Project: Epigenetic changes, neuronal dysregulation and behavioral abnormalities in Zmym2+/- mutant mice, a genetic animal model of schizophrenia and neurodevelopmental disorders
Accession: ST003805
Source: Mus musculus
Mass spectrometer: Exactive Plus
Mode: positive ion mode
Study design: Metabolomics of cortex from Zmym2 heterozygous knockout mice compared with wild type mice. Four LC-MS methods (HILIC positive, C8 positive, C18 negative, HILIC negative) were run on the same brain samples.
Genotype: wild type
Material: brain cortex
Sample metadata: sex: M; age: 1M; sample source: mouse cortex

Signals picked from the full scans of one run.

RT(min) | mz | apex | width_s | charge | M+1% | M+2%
6.18 | 552.404 | 1.3e5 | 4 | 1 | 41 | -
6.19 | 407.314 | 1.6e5 | 10 | - | - | -
6.20 | 363.326 | 7.6e4 | 7 | - | - | -
6.20 | 236.083 | 7.5e4 | 13 | - | - | -
6.21 | 369.241 | 8.4e4 | 28 | - | - | -
6.23 | 421.333 | 8.7e4 | 7 | - | - | -
6.23 | 451.149 | 8.2e4 | 28 | - | - | -
6.23 | 402.358 | 7.5e5 | 4 | 1 | 27 | -
6.23 | 566.350 | 1.2e5 | 29 | - | - | -
6.24 | 388.343 | 4.1e5 | 3 | 1 | 28 | -
6.24 | 259.191 | 1.3e5 | 3 | - | - | -
6.24 | 356.353 | 9.7e4 | 5 | 1 | 30 | -
6.25 | 385.235 | 2.5e5 | 37 | - | - | -
6.26 | 351.288 | 1.2e5 | 4 | - | - | -
6.26 | 369.352 | 1.4e5 | 3 | 1 | 33 | -
6.28 | 425.215 | 2.6e5 | 87 | - | - | -
6.30 | 373.332 | 1.5e5 | 3 | 1 | 24 | -
6.31 | 395.314 | 6.5e5 | 3 | 1 | 26 | -
6.31 | 236.084 | 7.2e4 | 10 | - | - | -
6.31 | 367.337 | 7.1e4 | 3 | - | - | -
6.33 | 464.387 | 1.5e5 | 3 | - | - | -
6.33 | 312.327 | 1.0e5 | 4 | 1 | 21 | -
6.33 | 548.427 | 9.1e4 | 7 | - | - | -
6.34 | 427.356 | 1.3e5 | 3 | 1 | 31 | -
6.34 | 422.398 | 8.2e4 | 4 | 1 | 27 | -
6.35 | 427.283 | 9.8e4 | 12 | - | - | -
6.35 | 548.929 | 7.2e4 | 7 | - | - | -
6.35 | 437.340 | 9.3e4 | 3 | 1 | 37 | -
6.37 | 439.379 | 3.6e5 | 5 | 1 | 29 | -
6.37 | 461.361 | 2.6e5 | 3 | 1 | 29 | -
6.38 | 470.421 | 2.3e5 | 5 | 1 | 30 | -
6.38 | 421.368 | 1.4e5 | 5 | 1 | 29 | -
6.38 | 370.295 | 7.3e4 | 35 | - | - | -
6.38 | 405.301 | 2.7e5 | 11 | 1 | 31 | -
6.38 | 391.214 | 1.6e5 | 4 | 1 | 21 | -
6.38 | 383.247 | 1.6e5 | 3 | - | - | -
6.38 | 419.350 | 8.2e4 | 6 | - | - | -
6.38 | 408.204 | 8.2e4 | 4 | - | - | -
6.38 | 236.084 | 8.0e4 | 4 | - | - | -
6.39 | 514.448 | 9.4e4 | 28 | - | - | -
6.39 | 533.419 | 8.2e4 | 13 | - | - | -
6.39 | 459.201 | 7.6e4 | 4 | - | - | -
6.39 | 323.226 | 2.0e5 | 4 | 1 | 27 | -
6.39 | 329.243 | 1.8e5 | 3 | 1 | 21 | -
6.39 | 484.473 | 1.0e5 | 3 | 1 | 37 | -
6.39 | 405.229 | 9.2e4 | 3 | - | - | -
6.39 | 397.231 | 9.1e4 | 4 | - | - | -
6.39 | 629.480 | 7.3e4 | 3 | - | - | -
6.40 | 355.253 | 7.5e4 | 3 | - | - | -
6.41 | 554.479 | 1.4e5 | 68 | - | - | -
6.41 | 432.333 | 1.0e5 | 3 | - | - | -
6.43 | 421.334 | 7.8e4 | 19 | - | - | -
6.44 | 397.368 | 1.4e5 | 10 | 1 | 22 | -
6.44 | 578.386 | 9.8e4 | 7 | 1 | 39 | -
6.45 | 409.330 | 3.3e5 | 8 | 1 | 26 | -
6.45 | 343.321 | 1.3e5 | 9 | 1 | 22 | -
6.45 | 688.500 | 8.4e4 | 4 | 1 | 45 | -
6.45 | 566.443 | 9.6e4 | 4 | - | - | -
6.46 | 367.319 | 5.4e5 | 4 | 1 | 24 | -
6.46 | 571.398 | 3.5e5 | 4 | 1 | 37 | 10
6.46 | 345.337 | 1.0e5 | 3 | - | - | -
6.46 | 638.423 | 1.3e5 | 3 | 1 | 38 | -
6.46 | 385.347 | 3.0e5 | 4 | 1 | 35 | -
6.47 | 425.340 | 6.0e5 | 4 | 1 | 30 | -
6.47 | 355.321 | 2.6e5 | 8 | - | - | -
6.47 | 312.327 | 3.2e5 | 3 | 1 | 21 | -
6.47 | 511.436 | 1.2e5 | 14 | - | - | -
6.47 | 372.348 | 1.0e5 | 7 | - | - | -
6.48 | 546.489 | 2.2e5 | 4 | 1 | 40 | -
6.48 | 334.308 | 7.7e4 | 3 | - | - | -
6.48 | 568.472 | 7.4e4 | 3 | 1 | 48 | -
6.49 | 417.300 | 9.4e4 | 9 | - | - | -
6.54 | 577.950 | 8.1e4 | 5 | - | - | -
6.54 | 615.457 | 9.1e4 | 4 | 2 | 59 | -
6.56 | 577.448 | 1.4e5 | 9 | - | - | -
6.56 | 593.443 | 9.5e4 | 5 | 2 | 74 | -
6.57 | 407.314 | 1.2e5 | 6 | - | - | -
6.57 | 378.337 | 8.3e4 | 3 | - | - | -
6.58 | 385.332 | 2.2e5 | 8 | 1 | 24 | -
6.58 | 549.416 | 1.2e5 | 3 | 2 | 76 | -
6.58 | 571.429 | 7.7e4 | 3 | - | - | -
6.59 | 527.403 | 1.0e5 | 3 | - | - | -
6.60 | 573.407 | 6.0e5 | 3 | 1 | 37 | -
6.60 | 414.357 | 9.1e4 | 13 | - | - | -
6.60 | 376.298 | 6.7e5 | 3 | 1 | 30 | 7
6.60 | 778.632 | 5.1e5 | 4 | 1 | 57 | 20
6.60 | 551.425 | 5.0e5 | 3 | 1 | 36 | 7
6.60 | 697.659 | 4.9e5 | 2 | 1 | 52 | 14
6.60 | 675.677 | 4.0e5 | 2 | 1 | 50 | 13
6.60 | 321.315 | 3.1e5 | 4 | 1 | 25 | -
6.60 | 701.620 | 1.2e5 | 3 | - | - | -
6.60 | 398.374 | 1.1e5 | 4 | - | - | -
6.60 | 718.633 | 9.5e4 | 3 | 1 | 47 | -
6.61 | 396.395 | 1.4e5 | 4 | 1 | 24 | -
6.62 | 347.295 | 1.9e5 | 3 | 1 | 25 | -
6.62 | 505.389 | 1.4e5 | 6 | 2 | 49 | -
6.62 | 436.413 | 1.5e5 | 3 | 1 | 29 | -
6.62 | 364.321 | 9.8e4 | 3 | - | - | -
6.62 | 483.377 | 7.8e4 | 3 | 2 | 78 | -
6.63 | 746.664 | 4.5e5 | 3 | 1 | 44 | 13
6.63 | 414.431 | 1.4e5 | 4 | - | - | -
6.65 | 795.669 | 5.7e5 | 2 | 1 | 47 | 14
6.65 | 729.405 | 1.8e5 | 3 | 1 | 42 | -
6.65 | 295.300 | 1.5e5 | 3 | 1 | 24 | -
6.65 | 494.307 | 1.1e5 | 3 | - | - | -
6.65 | 767.637 | 8.8e4 | 3 | 1 | 56 | -
6.65 | 435.345 | 1.5e5 | 22 | 1 | 33 | -
6.65 | 712.414 | 8.8e4 | 3 | - | - | -
6.66 | 371.102 | 1.0e5 | 8 | - | - | -
6.67 | 478.178 | 1.5e5 | 3 | 1 | 43 | -
6.68 | 799.608 | 1.2e5 | 13 | - | - | -
6.68 | 419.353 | 8.4e4 | 11 | - | - | -
6.69 | 453.394 | 2.9e5 | 5 | - | - | -
6.69 | 484.436 | 1.6e5 | 9 | 1 | 36 | -
6.69 | 475.377 | 1.4e5 | 4 | 1 | 29 | -
6.69 | 435.384 | 1.2e5 | 3 | - | - | -
6.69 | 411.383 | 1.2e5 | 10 | - | - | -
6.70 | 492.405 | 2.0e5 | 11 | - | - | -
6.70 | 420.383 | 1.1e5 | 4 | 1 | 27 | -
6.70 | 454.399 | 9.9e4 | 4 | - | - | -
6.71 | 478.373 | 3.7e5 | 11 | - | - | -
6.71 | 293.175 | 2.4e5 | 11 | 1 | 18 | -
6.71 | 855.656 | 7.4e4 | 8 | - | - | -
6.71 | 628.196 | 3.5e5 | 3 | 1 | 59 | 39
6.71 | 684.564 | 7.5e4 | 2 | - | - | -
6.71 | 319.928 | 7.1e4 | 65 | - | - | -
6.72 | 423.345 | 1.7e5 | 5 | 1 | 26 | -
6.72 | 441.266 | 8.8e4 | 10 | - | - | -
6.72 | 411.363 | 7.1e4 | 3 | - | - | -
6.72 | 441.273 | 7.8e4 | 2 | - | - | -
6.73 | 854.651 | 1.1e5 | 7 | - | - | -
6.74 | 458.275 | 3.9e5 | 11 | - | - | -
6.74 | 419.339 | 1.8e5 | 10 | - | - | -
6.74 | 606.469 | 1.3e5 | 8 | 2 | 78 | -
6.74 | 771.576 | 9.6e4 | 10 | - | - | -
6.75 | 444.405 | 1.8e5 | 15 | 1 | 40 | -
6.75 | 275.164 | 3.4e5 | 10 | 1 | 21 | -
6.75 | 518.422 | 1.7e5 | 11 | 1 | 42 | -
6.75 | 525.452 | 1.2e5 | 9 | - | - | -
6.75 | 479.375 | 1.1e5 | 11 | - | - | -
6.76 | 568.193 | 1.5e5 | 3 | - | - | -
6.76 | 569.193 | 9.4e4 | 3 | 1 | 55 | -
6.76 | 459.269 | 8.4e4 | 12 | 1 | 46 | -
6.77 | 552.484 | 7.3e4 | 3 | 1 | 43 | -
6.77 | 400.352 | 1.1e5 | 9 | - | - | -
6.77 | 508.459 | 9.6e4 | 5 | - | - | -
6.78 | 843.649 | 1.2e5 | 3 | 1 | 59 | -
6.78 | 638.423 | 1.6e5 | 4 | 1 | 51 | -
6.78 | 464.432 | 9.7e4 | 4 | 1 | 41 | -
6.79 | 425.339 | 6.6e5 | 4 | 1 | 32 | -
6.79 | 402.373 | 7.4e4 | 4 | - | - | -
6.79 | 385.347 | 2.3e5 | 3 | 1 | 29 | -
6.79 | 416.374 | 1.4e5 | 13 | - | - | -
6.81 | 420.405 | 9.7e4 | 3 | - | - | -
6.81 | 376.379 | 7.7e4 | 3 | - | - | -
6.81 | 359.353 | 7.2e4 | 3 | - | - | -
6.86 | 580.435 | 1.4e5 | 3 | 1 | 28 | -
6.86 | 385.332 | 2.1e5 | 8 | 1 | 24 | -
6.87 | 489.314 | 1.8e5 | 3 | 1 | 32 | -
6.87 | 409.368 | 1.2e5 | 11 | - | - | -
6.87 | 506.340 | 7.2e4 | 3 | - | - | -
6.92 | 652.438 | 3.5e5 | 3 | 1 | 39 | 10
6.92 | 399.362 | 1.6e5 | 3 | 1 | 33 | -
6.93 | 416.389 | 9.4e4 | 3 | 1 | 28 | -
6.95 | 376.343 | 4.3e5 | 1 | - | - | -
6.95 | 622.445 | 2.0e5 | 1 | - | - | -
6.95 | 635.490 | 1.5e5 | 7 | - | - | -
6.97 | 635.992 | 9.7e4 | 7 | - | - | -
6.98 | 455.314 | 4.9e5 | 13 | - | - | -
6.99 | 423.345 | 1.8e5 | 5 | 1 | 27 | -
6.99 | 399.348 | 4.4e5 | 5 | - | - | -
6.99 | 464.374 | 1.9e5 | 15 | 1 | 32 | -
7.00 | 456.317 | 1.4e5 | 13 | 1 | 18 | -
7.00 | 468.415 | 7.2e4 | 5 | - | - | -
7.01 | 381.337 | 9.3e4 | 6 | - | - | -
7.01 | 425.400 | 8.6e4 | 10 | - | - | -
7.01 | 449.399 | 8.7e4 | 5 | - | - | -
7.02 | 467.410 | 2.5e5 | 6 | - | - | -
7.02 | 498.452 | 1.5e5 | 7 | 1 | 39 | -
7.02 | 493.351 | 1.3e5 | 4 | 1 | 33 | -
7.02 | 488.396 | 2.5e5 | 3 | 1 | 43 | -
7.03 | 236.082 | 8.1e4 | 37 | - | - | -
7.03 | 502.411 | 7.5e4 | 4 | - | - | -
7.03 | 236.059 | 8.3e4 | 24 | - | - | -
7.03 | 367.337 | 1.8e5 | 3 | 1 | 35 | -
7.06 | 458.421 | 2.0e5 | 15 | - | - | -
7.13 | 383.331 | 5.4e5 | 4 | 1 | 28 | -
7.13 | 405.313 | 1.2e5 | 4 | - | - | -
7.13 | 395.351 | 9.4e4 | 6 | - | - | -
7.14 | 437.361 | 5.2e5 | 5 | 1 | 31 | -
7.14 | 383.352 | 3.8e5 | 6 | - | - | -
7.14 | 446.421 | 7.2e4 | 5 | - | - | -
7.14 | 376.343 | 3.8e5 | 1 | - | - | -
7.14 | 400.379 | 1.4e5 | 8 | 1 | 32 | -
7.14 | 342.309 | 1.3e5 | 1 | - | - | -
7.14 | 405.334 | 1.2e5 | 7 | - | - | -
7.16 | 384.357 | 1.0e5 | 5 | - | - | -
7.16 | 362.340 | 1.7e5 | 3 | 1 | 29 | -
7.16 | 664.511 | 1.2e5 | 7 | 2 | 82 | -
7.16 | 371.400 | 8.3e4 | 3 | - | - | -
7.17 | 340.358 | 6.4e5 | 4 | 1 | 23 | -
7.17 | 955.571 | 9.0e4 | 3 | 1 | 68 | 37
7.17 | 934.642 | 1.7e5 | 3 | 1 | 59 | -
7.17 | 939.597 | 1.6e5 | 3 | 1 | 55 | -
7.24 | 243.942 | 7.2e4 | 88 | - | - | -
7.25 | 388.355 | 1.9e5 | 3 | - | - | -
7.25 | 479.372 | 1.4e5 | 6 | - | - | -
7.25 | 226.952 | 8.9e4 | 66 | - | - | -
7.26 | 366.373 | 4.4e5 | 3 | 1 | 28 | -
7.26 | 503.302 | 1.8e5 | 9 | - | - | -
7.26 | 439.355 | 1.2e5 | 4 | - | - | -
7.26 | 463.377 | 2.9e5 | 7 | - | - | -
7.26 | 498.347 | 1.5e5 | 9 | 1 | 41 | -
7.27 | 397.416 | 7.7e4 | 3 | - | - | -
7.27 | 367.336 | 1.4e5 | 4 | 1 | 30 | -
7.28 | 426.394 | 9.2e4 | 8 | - | - | -
7.29 | 450.158 | 2.2e5 | 48 | - | - | -
7.30 | 385.347 | 5.1e5 | 4 | 1 | 30 | -
7.30 | 407.329 | 1.5e5 | 3 | 1 | 38 | -
7.30 | 288.922 | 9.6e4 | 66 | - | - | -
7.31 | 236.059 | 8.3e4 | 26 | - | - | -
7.32 | 650.443 | 1.3e5 | 3 | 1 | 45 | -
7.32 | 446.421 | 1.1e5 | 4 | 1 | 29 | -
7.32 | 415.379 | 4.2e5 | 3 | 1 | 18 | -
7.32 | 432.405 | 4.1e5 | 3 | 1 | 26 | -
7.32 | 453.335 | 1.8e5 | 4 | 1 | 30 | -
7.33 | 503.408 | 8.4e4 | 6 | - | - | -
7.35 | 449.361 | 2.2e5 | 4 | - | - | -
7.36 | 693.532 | 1.3e5 | 8 | 2 | 78 | -
7.39 | 270.978 | 1.1e5 | 65 | - | - | -
7.39 | 429.373 | 8.8e4 | 4 | - | - | -
7.39 | 478.389 | 3.2e5 | 4 | 1 | 33 | -
7.39 | 485.303 | 1.0e5 | 3 | 1 | 32 | -
7.44 | 494.567 | 1.0e5 | 5 | 1 | 40 | -
7.46 | 236.084 | 9.0e4 | 46 | - | - | -
7.47 | 540.536 | 5.7e5 | 6 | 1 | 36 | -
7.47 | 234.951 | 8.8e4 | 67 | - | - | -
7.48 | 702.214 | 2.3e5 | 3 | 1 | 68 | 41
7.48 | 245.132 | 8.2e4 | 53 | - | - | -
7.48 | 302.938 | 1.0e5 | 65 | - | - | -
7.48 | 454.425 | 8.4e4 | 8 | - | - | -
7.48 | 505.424 | 7.5e4 | 21 | - | - | -
7.48 | 570.475 | 1.6e5 | 10 | - | - | -
7.48 | 556.459 | 1.6e5 | 10 | 1 | 38 | -
7.48 | 798.565 | 1.3e5 | 3 | 1 | 52 | -
7.48 | 792.575 | 1.0e5 | 6 | 1 | 49 | -
7.48 | 680.583 | 7.6e4 | 19 | - | - | -
7.48 | 814.560 | 7.4e4 | 2 | - | - | -
7.49 | 359.316 | 7.4e5 | 9 | 1 | 19 | -
7.49 | 341.305 | 4.0e5 | 11 | 1 | 21 | -
7.49 | 376.342 | 3.0e5 | 10 | - | - | -
7.49 | 397.368 | 2.9e5 | 13 | 1 | 26 | -
7.49 | 441.395 | 2.4e5 | 13 | - | - | -
7.49 | 385.332 | 2.3e5 | 9 | - | - | -
7.49 | 542.479 | 2.2e5 | 10 | - | - | -
7.49 | 437.399 | 1.9e5 | 8 | 1 | 29 | -
7.49 | 419.388 | 1.5e5 | 3 | - | - | -
7.49 | 416.374 | 1.4e5 | 10 | - | - | -
7.49 | 528.427 | 1.4e5 | 10 | - | - | -
7.49 | 682.563 | 1.3e5 | 11 | - | - | -
7.49 | 596.526 | 1.2e5 | 44 | 1 | 43 | -
7.49 | 486.416 | 1.2e5 | 11 | 1 | 43 | -
7.49 | 421.367 | 1.2e5 | 13 | - | - | -
7.49 | 435.346 | 1.2e5 | 13 | - | - | -
7.49 | 500.395 | 1.2e5 | 9 | - | - | -
7.49 | 414.367 | 1.2e5 | 7 | - | - | -
7.49 | 537.452 | 1.1e5 | 9 | - | - | -
7.49 | 467.373 | 1.1e5 | 10 | - | - | -
7.49 | 414.395 | 9.9e4 | 8 | - | - | -
7.49 | 613.524 | 9.2e4 | 10 | - | - | -
7.49 | 395.316 | 9.1e4 | 8 | - | - | -
7.49 | 568.458 | 9.1e4 | 20 | - | - | -
7.49 | 535.436 | 8.2e4 | 10 | - | - | -
7.49 | 423.384 | 8.0e4 | 14 | - | - | -
7.49 | 656.547 | 7.6e4 | 10 | - | - | -
7.49 | 614.500 | 7.2e4 | 9 | - | - | -
7.49 | 776.581 | 2.2e5 | 6 | 1 | 53 | -
7.49 | 483.405 | 1.9e5 | 8 | - | - | -
7.49 | 481.426 | 1.8e5 | 11 | - | - | -
7.49 | 332.288 | 1.4e5 | 9 | - | - | -
7.49 | 302.269 | 1.2e5 | 33 | - | - | -
7.49 | 327.290 | 1.2e5 | 11 | - | - | -
7.49 | 388.342 | 1.2e5 | 12 | - | - | -
7.49 | 500.468 | 9.8e4 | 16 | - | - | -
7.49 | 280.103 | 9.6e4 | 8 | - | - | -
7.49 | 652.552 | 9.0e4 | 14 | - | - | -
7.49 | 670.562 | 8.1e4 | 7 | - | - | -
7.49 | 539.432 | 7.8e4 | 8 | - | - | -
7.49 | 459.424 | 7.6e4 | 13 | - | - | -
7.49 | 426.367 | 7.4e4 | 10 | - | - | -
7.49 | 339.290 | 7.3e4 | 13 | - | - | -
7.50 | 608.466 | 3.9e5 | 3 | 1 | 48 | 20
7.50 | 469.389 | 1.7e5 | 8 | - | - | -
7.50 | 521.457 | 1.2e5 | 8 | - | - | -
7.50 | 483.442 | 1.2e5 | 7 | - | - | -
7.50 | 477.431 | 1.2e5 | 6 | - | - | -
7.50 | 642.531 | 1.1e5 | 3 | - | - | -
7.50 | 481.389 | 9.7e4 | 11 | - | - | -
7.50 | 557.497 | 8.8e4 | 9 | - | - | -
7.50 | 367.321 | 8.7e4 | 3 | - | - | -
7.50 | 525.416 | 7.9e4 | 8 | - | - | -
7.50 | 493.389 | 7.5e4 | 11 | - | - | -
7.50 | 821.697 | 4.1e5 | 5 | - | - | -
7.50 | 495.442 | 2.4e5 | 12 | 1 | 33 | -
7.50 | 525.452 | 2.1e5 | 8 | - | - | -
7.50 | 654.567 | 1.7e5 | 11 | 1 | 44 | -
7.50 | 313.288 | 1.3e5 | 3 | - | - | -
7.50 | 640.516 | 1.3e5 | 12 | - | - | -
7.50 | 626.500 | 1.3e5 | 11 | - | - | -
7.50 | 547.435 | 1.1e5 | 9 | - | - | -
7.50 | 543.481 | 9.9e4 | 8 | - | - | -
7.50 | 430.353 | 8.0e4 | 11 | - | - | -
7.51 | 461.362 | 1.6e5 | 14 | - | - | -
7.51 | 552.197 | 1.3e5 | 5 | - | - | -
7.51 | 627.539 | 9.3e4 | 11 | - | - | -
7.51 | 822.566 | 9.3e4 | 7 | - | - | -
7.51 | 553.198 | 8.3e4 | 3 | - | - | -
7.51 | 577.483 | 8.0e4 | 9 | - | - | -
7.51 | 563.468 | 7.7e4 | 8 | - | - | -
7.51 | 738.589 | 7.2e4 | 14 | - | - | -
7.51 | 273.258 | 8.3e4 | 3 | - | - | -
7.52 | 243.211 | 3.1e5 | 4 | 1 | 22 | -
7.52 | 387.362 | 2.8e5 | 3 | 1 | 34 | -
7.52 | 792.692 | 2.7e5 | 2 | 2 | 109 | -
7.52 | 497.421 | 1.6e5 | 8 | - | - | -
7.52 | 477.393 | 1.5e5 | 12 | - | - | -
7.52 | 259.242 | 1.2e5 | 4 | - | - | -
7.52 | 985.869 | 1.2e5 | 3 | 2 | 117 | -
7.52 | 441.358 | 1.2e5 | 7 | - | - | -
7.52 | 233.226 | 1.2e5 | 4 | - | - | -
7.52 | 413.326 | 9.8e4 | 8 | - | - | -
7.52 | 682.598 | 9.6e4 | 12 | - | - | -
7.52 | 535.473 | 8.9e4 | 10 | - | - | -
7.52 | 549.488 | 8.7e4 | 9 | - | - | -
7.52 | 549.452 | 8.4e4 | 13 | - | - | -
7.52 | 585.492 | 8.0e4 | 10 | - | - | -
7.52 | 311.258 | 7.8e4 | 14 | - | - | -
7.52 | 795.699 | 6.6e5 | 4 | 1 | 65 | 21
7.52 | 472.437 | 3.9e5 | 7 | 1 | 37 | -
7.52 | 453.351 | 3.3e5 | 5 | 1 | 33 | -
7.52 | 404.389 | 2.8e5 | 5 | 1 | 31 | -
7.52 | 822.700 | 2.4e5 | 5 | 1 | 68 | 31
7.52 | 425.363 | 2.3e5 | 22 | - | - | -
7.52 | 257.227 | 2.3e5 | 3 | - | - | -
7.52 | 401.378 | 2.0e5 | 3 | 1 | 31 | -
7.52 | 397.332 | 1.6e5 | 11 | - | - | -
7.52 | 386.378 | 1.6e5 | 4 | 1 | 40 | -
7.52 | 370.336 | 1.4e5 | 3 | - | - | -
7.52 | 599.509 | 1.3e5 | 6 | 1 | 54 | -
7.52 | 598.469 | 1.2e5 | 9 | - | - | -
7.52 | 523.473 | 1.2e5 | 11 | - | - | -
7.52 | 393.336 | 1.1e5 | 9 | - | - | -
7.52 | 435.384 | 1.1e5 | 9 | - | - | -
7.52 | 486.379 | 1.1e5 | 8 | - | - | -
7.52 | 820.700 | 1.0e5 | 5 | - | - | -
7.52 | 285.258 | 9.9e4 | 4 | - | - | -
7.52 | 247.242 | 9.2e4 | 5 | - | - | -
7.52 | 329.269 | 9.1e4 | 10 | - | - | -
7.52 | 463.415 | 9.0e4 | 10 | - | - | -
7.52 | 449.399 | 8.7e4 | 9 | - | - | -
7.52 | 867.704 | 8.6e4 | 2 | - | - | -
7.52 | 377.344 | 8.6e4 | 9 | - | - | -
7.52 | 571.513 | 8.0e4 | 11 | - | - | -
7.53 | 430.889 | 1.1e5 | 13 | - | - | -
7.53 | 287.273 | 1.0e5 | 4 | - | - | -
7.53 | 351.290 | 9.0e4 | 15 | - | - | -
7.53 | 229.195 | 8.9e4 | 4 | - | - | -
7.53 | 581.478 | 8.1e4 | 9 | - | - | -
7.53 | 281.248 | 8.0e4 | 11 | - | - | -
7.53 | 432.885 | 7.8e4 | 11 | - | - | -
7.53 | 593.515 | 7.6e4 | 11 | - | - | -
7.53 | 712.573 | 7.6e4 | 7 | - | - | -
7.53 | 444.369 | 9.6e4 | 11 | - | - | -
7.53 | 228.934 | 7.5e4 | 6 | - | - | -
7.53 | 374.327 | 7.3e4 | 12 | - | - | -
7.54 | 399.311 | 9.2e4 | 8 | - | - | -
7.54 | 416.338 | 7.7e4 | 11 | - | - | -
7.54 | 439.342 | 7.6e4 | 8 | - | - | -
7.54 | 472.401 | 1.1e5 | 10 | 1 | 42 | -
7.54 | 724.609 | 9.4e4 | 9 | - | - | -
7.54 | 497.384 | 7.7e4 | 8 | - | - | -
7.55 | 556.494 | 2.2e5 | 9 | - | - | -
7.55 | 383.331 | 2.2e5 | 6 | 1 | 33 | -
7.55 | 612.521 | 2.1e5 | 11 | - | - | -
7.55 | 453.394 | 1.8e5 | 11 | 1 | 27 | -
7.55 | 357.300 | 1.5e5 | 9 | - | - | -
7.55 | 514.447 | 1.5e5 | 11 | 1 | 39 | -
7.55 | 379.321 | 1.2e5 | 9 | - | - | -
7.55 | 526.483 | 1.1e5 | 15 | - | - | -
7.55 | 584.454 | 1.0e5 | 10 | - | - | -
7.55 | 808.549 | 1.0e5 | 3 | - | - | -
7.55 | 668.511 | 9.4e4 | 10 | - | - | -
7.55 | 553.447 | 9.0e4 | 8 | - | - | -
7.55 | 537.489 | 8.0e4 | 10 | - | - | -
7.55 | 567.463 | 7.8e4 | 8 | - | - | -
7.55 | 413.363 | 4.9e5 | 8 | - | - | -
7.55 | 399.347 | 3.1e5 | 9 | 1 | 21 | 24
7.55 | 430.389 | 2.9e5 | 8 | 1 | 33 | -
7.55 | 509.457 | 2.7e5 | 9 | 1 | 33 | -
7.55 | 439.379 | 2.1e5 | 14 | - | - | -
